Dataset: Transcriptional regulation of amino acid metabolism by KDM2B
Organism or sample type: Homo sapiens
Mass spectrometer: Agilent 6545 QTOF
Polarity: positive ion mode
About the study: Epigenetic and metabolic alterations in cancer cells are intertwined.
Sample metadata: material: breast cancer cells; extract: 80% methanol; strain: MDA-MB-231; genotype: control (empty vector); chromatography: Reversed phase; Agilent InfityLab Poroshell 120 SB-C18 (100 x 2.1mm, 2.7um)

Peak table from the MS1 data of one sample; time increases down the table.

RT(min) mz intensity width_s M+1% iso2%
5.06 113.0598 3.8e5 11 - -
5.06 318.1654 2.7e5 5 - -
5.07 253.1175 1.4e6 4 15 -
5.07 130.1589 2.5e5 39 - -
5.07 131.0699 1.7e5 3 - -
5.08 197.1281 2.6e5 4 - -
5.10 280.1285 1.3e6 4 15 -
5.11 319.1488 1.8e5 5 - -
5.12 367.1490 5.6e5 6 22 4
5.12 129.0544 2.7e5 7 - -
5.12 243.1820 2.3e5 6 36 -
5.12 165.1119 2.1e5 4 - -
5.13 169.0854 2.8e5 6 - -
5.17 200.0912 3.7e5 4 - -
5.19 169.1219 1.9e5 6 - -
5.20 294.1440 1.1e6 4 - -
5.20 86.0968 3.9e5 3 - -
5.21 144.0803 1.1e6 4 - -
5.21 250.1543 3.6e5 4 - -
5.21 221.0916 2.1e5 5 - -
5.21 303.0261 1.8e5 5 - -
5.22 118.0651 1.1e6 4 - -
5.22 227.0784 1.0e6 5 12 -
5.22 304.0132 8.0e5 5 - -
5.22 289.0486 6.3e5 5 - -
5.22 463.1054 4.8e5 3 23 -
5.22 295.1647 4.4e5 3 20 -
5.22 336.0396 3.0e5 5 - -
5.22 143.0721 2.7e5 3 - -
5.22 91.0545 2.1e5 3 - -
5.22 160.0752 2.0e5 6 - -
5.22 151.0750 2.0e5 6 - -
5.22 237.0865 1.8e5 4 - -
5.23 232.1800 2.8e5 62 - -
5.23 131.1540 1.8e5 43 - -
5.25 223.1073 2.1e5 4 - -
5.25 311.1258 1.8e5 5 - -
5.26 231.1699 4.8e5 7 - -
5.27 264.1433 1.9e5 37 - -
5.28 229.1176 2.3e5 4 - -
